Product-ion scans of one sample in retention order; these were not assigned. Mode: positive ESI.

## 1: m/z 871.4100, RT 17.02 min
Peak m/z	RelativeIntensity
593.133	100
533.168	29
592.156	11
594.155	11
534.159	5
561.031	3

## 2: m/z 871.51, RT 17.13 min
Peak m/z	RelativeIntensity
593.145	100
533.164	42
592.228	16
594.122	16
534.090	7

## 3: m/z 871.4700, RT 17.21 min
Peak m/z	RelativeIntensity
593.166	100
533.157	38
592.115	14
594.179	13
534.176	8
561.246	3

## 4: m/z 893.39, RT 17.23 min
Peak m/z	RelativeIntensity
539.182	100
614.951	61
614.059	12
774.927	4
564.785	3
582.706	3
540.079	3
893.385	2
650.298	2

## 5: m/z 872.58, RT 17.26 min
Peak m/z	RelativeIntensity
593.139	100
594.193	50
533.151	25
534.150	17
592.045	6
595.026	6

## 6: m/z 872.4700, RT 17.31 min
Peak m/z	RelativeIntensity
593.156	100
594.170	47
533.111	35
534.202	16
592.189	11
595.299	3
560.976	3
520.866	2

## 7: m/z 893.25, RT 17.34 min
Peak m/z	RelativeIntensity
539.212	100
614.964	32
614.209	10
775.976	4
582.618	4
569.753	3
542.030	2

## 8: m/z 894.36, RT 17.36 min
Peak m/z	RelativeIntensity
539.184	100
614.969	92
540.217	27
615.989	21
613.979	13
582.601	6

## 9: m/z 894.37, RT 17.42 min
Peak m/z	RelativeIntensity
539.213	100
614.945	71
540.209	27
615.953	22
614.065	13
582.734	4

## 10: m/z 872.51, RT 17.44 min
Peak m/z	RelativeIntensity
593.156	100
594.187	38
533.227	35
534.197	13
592.208	12
561.115	2

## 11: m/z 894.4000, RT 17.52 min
Peak m/z	RelativeIntensity
539.205	100
614.979	82
540.189	30
615.973	26
614.080	15
582.590	6

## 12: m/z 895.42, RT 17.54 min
Peak m/z	RelativeIntensity
615.989	100
540.193	88
615.026	62
539.227	55
541.219	16
616.911	14
614.005	12
583.660	11
851.017	3
582.654	2
570.954	2
581.020	2

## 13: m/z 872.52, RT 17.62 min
Peak m/z	RelativeIntensity
593.178	100
533.194	32
594.197	32
534.196	14
592.226	12
561.130	2

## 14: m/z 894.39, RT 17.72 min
Peak m/z	RelativeIntensity
539.236	100
614.924	84
540.215	30
615.991	21
614.050	15
582.773	8
583.859	3

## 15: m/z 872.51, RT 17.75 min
Peak m/z	RelativeIntensity
593.188	100
594.193	33
533.194	33
534.193	13
592.228	10

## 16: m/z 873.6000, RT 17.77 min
Peak m/z	RelativeIntensity
594.144	100
593.123	48
595.168	20
534.177	20
533.095	12
535.209	12
592.000	4
871.380	3
596.172	3

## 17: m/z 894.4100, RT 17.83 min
Peak m/z	RelativeIntensity
614.990	100
539.238	98
540.219	24
616.042	21
613.865	15
582.661	6
583.690	3

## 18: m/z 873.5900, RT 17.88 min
Peak m/z	RelativeIntensity
594.165	100
593.214	61
534.230	28
595.197	22
533.153	14
535.237	10
592.110	3
871.711	3
596.043	3

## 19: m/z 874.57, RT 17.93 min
Peak m/z	RelativeIntensity
595.133	100
594.082	58
534.168	28
535.264	25
593.157	13
533.240	6
596.252	4
536.120	4
758.817	3
597.227	2

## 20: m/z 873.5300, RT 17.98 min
Peak m/z	RelativeIntensity
594.155	100
593.190	57
595.171	31
534.175	30
533.214	16
535.070	7
592.233	5

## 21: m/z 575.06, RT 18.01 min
Peak m/z	RelativeIntensity
466.364	100
375.781	15
467.414	12
344.666	8
425.871	7
483.744	5
465.293	5
506.785	5

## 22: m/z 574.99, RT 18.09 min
Peak m/z	RelativeIntensity
466.365	100
506.893	18
375.744	16
467.243	9
465.424	8
483.750	7
362.683	4
425.755	4
341.923	2
557.371	2

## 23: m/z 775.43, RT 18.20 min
Peak m/z	RelativeIntensity
497.085	100
658.894	19
455.311	12
570.866	11
661.903	9

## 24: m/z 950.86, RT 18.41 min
Peak m/z	RelativeIntensity
893.221	100
915.133	53
506.977	13
834.471	8
454.968	7
637.294	6
616.850	6
933.317	5
671.977	4
617.910	4
640.357	3
931.038	3
734.136	3
948.380	3
874.186	2

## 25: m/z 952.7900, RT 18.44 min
Peak m/z	RelativeIntensity
894.209	100
893.277	58
916.109	52
506.794	47
915.209	45
507.802	45
951.165	41
895.174	19
508.858	18
399.429	13
484.240	12
636.724	11
671.229	9
659.905	8
934.455	6
558.138	5
515.880	5
613.057	5

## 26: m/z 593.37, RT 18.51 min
Peak m/z	RelativeIntensity
533.200	100
534.225	16
575.162	5
565.176	3

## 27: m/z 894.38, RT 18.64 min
Peak m/z	RelativeIntensity
539.212	100
614.981	75
540.210	27
615.921	20
614.033	17
582.767	3

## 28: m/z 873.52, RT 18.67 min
Peak m/z	RelativeIntensity
594.184	100
593.249	67
534.247	27
595.212	21
533.306	19
592.172	6
535.237	5

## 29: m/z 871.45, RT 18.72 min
Peak m/z	RelativeIntensity
593.168	100
533.226	43
592.217	18
594.177	9
534.198	3
520.227	2

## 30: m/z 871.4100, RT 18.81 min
Peak m/z	RelativeIntensity
593.155	100
533.216	42
592.181	14
594.180	10
534.220	4
561.123	2

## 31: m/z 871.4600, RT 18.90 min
Peak m/z	RelativeIntensity
593.167	100
533.231	37
592.168	17
594.199	10
534.225	3
520.188	2

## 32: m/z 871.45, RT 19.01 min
Peak m/z	RelativeIntensity
593.150	100
533.242	47
592.206	18
594.173	9
534.214	4
519.209	2
520.073	2

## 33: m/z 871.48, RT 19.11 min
Peak m/z	RelativeIntensity
593.166	100
533.217	45
592.202	18
594.203	12
534.251	4
561.236	2

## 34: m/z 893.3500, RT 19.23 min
Peak m/z	RelativeIntensity
539.181	100
614.946	54
614.129	14
582.879	3

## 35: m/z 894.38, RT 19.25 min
Peak m/z	RelativeIntensity
539.224	100
614.970	82
540.176	30
615.963	25
614.072	17
582.588	5
570.048	2
538.109	2

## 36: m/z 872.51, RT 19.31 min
Peak m/z	RelativeIntensity
593.161	100
594.187	38
533.224	33
534.217	14
592.212	11

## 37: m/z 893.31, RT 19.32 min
Peak m/z	RelativeIntensity
539.194	100
614.951	49
613.978	12
582.772	3
538.344	3
581.839	2

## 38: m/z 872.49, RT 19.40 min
Peak m/z	RelativeIntensity
593.190	100
594.167	37
533.250	34
592.240	13
534.238	11
561.255	3

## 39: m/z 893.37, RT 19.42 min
Peak m/z	RelativeIntensity
539.175	100
614.967	52
614.057	12
582.553	5

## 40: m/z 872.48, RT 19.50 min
Peak m/z	RelativeIntensity
593.189	100
533.233	34
594.201	31
592.232	11
534.256	10

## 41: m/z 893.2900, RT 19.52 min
Peak m/z	RelativeIntensity
539.209	100
614.927	61
613.990	10
582.637	4
570.022	3
538.485	3

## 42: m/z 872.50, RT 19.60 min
Peak m/z	RelativeIntensity
593.198	100
533.216	34
594.186	28
592.217	12
534.236	12

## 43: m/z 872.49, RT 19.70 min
Peak m/z	RelativeIntensity
593.204	100
533.248	34
594.218	30
592.247	12
534.250	10

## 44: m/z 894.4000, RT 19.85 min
Peak m/z	RelativeIntensity
539.202	100
615.006	75
540.198	35
614.109	19
615.967	18
582.669	6
569.991	2

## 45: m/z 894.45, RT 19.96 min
Peak m/z	RelativeIntensity
539.229	100
614.959	99
540.227	32
615.997	22
614.073	18
538.608	5
582.019	5
582.724	2

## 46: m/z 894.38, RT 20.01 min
Peak m/z	RelativeIntensity
615.009	100
539.225	98
540.185	30
616.029	22
614.150	19
582.338	4
538.291	3

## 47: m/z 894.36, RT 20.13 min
Peak m/z	RelativeIntensity
614.929	100
539.183	86
540.179	21
613.953	13
615.987	11
582.601	4

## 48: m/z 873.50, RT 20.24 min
Peak m/z	RelativeIntensity
594.198	100
593.216	64
534.240	27
595.181	19
533.247	18
535.187	5
592.184	4

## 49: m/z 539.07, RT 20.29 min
Peak m/z	RelativeIntensity
446.242	100
195.980	46
308.824	35
430.411	23
462.888	16
445.065	12
268.887	11
171.880	10
387.148	10
385.114	9
223.905	7
429.290	6
171.140	6
339.796	6
427.282	6
254.109	6
309.801	6
520.281	5

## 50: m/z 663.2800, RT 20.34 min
Peak m/z	RelativeIntensity
607.018	100
551.016	79
495.040	21
305.713	6
589.760	3

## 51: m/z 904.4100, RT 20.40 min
Peak m/z	RelativeIntensity
885.312	100
625.045	94
886.288	40
626.041	31
537.373	14
538.275	11
607.180	10
589.499	7
581.098	3
859.935	3
624.002	3
887.033	2
633.270	2

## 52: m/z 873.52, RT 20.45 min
Peak m/z	RelativeIntensity
594.217	100
593.224	68
534.231	32
595.237	20
533.270	15
535.244	8
592.205	6

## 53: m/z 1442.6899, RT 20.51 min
Peak m/z	RelativeIntensity
893.126	100
1250.444	25
754.383	24
1163.206	9
1351.484	4

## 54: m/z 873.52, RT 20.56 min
Peak m/z	RelativeIntensity
594.196	100
593.244	65
534.230	29
595.205	18
533.222	15
535.196	6
592.215	4
840.431	2

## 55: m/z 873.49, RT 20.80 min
Peak m/z	RelativeIntensity
594.193	100
593.139	68
534.183	31
595.234	24
533.204	9
535.000	5
592.090	3

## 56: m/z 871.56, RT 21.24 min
Peak m/z	RelativeIntensity
593.134	100
533.133	27
594.162	24
592.212	16
534.158	7
520.078	3

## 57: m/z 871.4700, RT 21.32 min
Peak m/z	RelativeIntensity
593.116	100
533.161	34
594.170	17
592.058	13
534.233	8

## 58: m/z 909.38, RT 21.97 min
Peak m/z	RelativeIntensity
631.050	100
632.067	13
613.076	11
587.145	5
554.981	3
537.360	2

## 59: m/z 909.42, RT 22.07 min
Peak m/z	RelativeIntensity
631.020	100
632.033	17
613.054	16
537.215	9
587.202	8
569.034	3
551.247	3
555.085	3

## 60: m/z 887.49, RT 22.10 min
Peak m/z	RelativeIntensity
591.091	100
609.099	76
869.084	43
607.109	26
608.088	11
590.483	4
609.980	3

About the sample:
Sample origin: Microcystis aeruginosa
Instrument: LCQ Classic
Dataset: Microcystis aeruginosa
Keywords: proteomics
Repository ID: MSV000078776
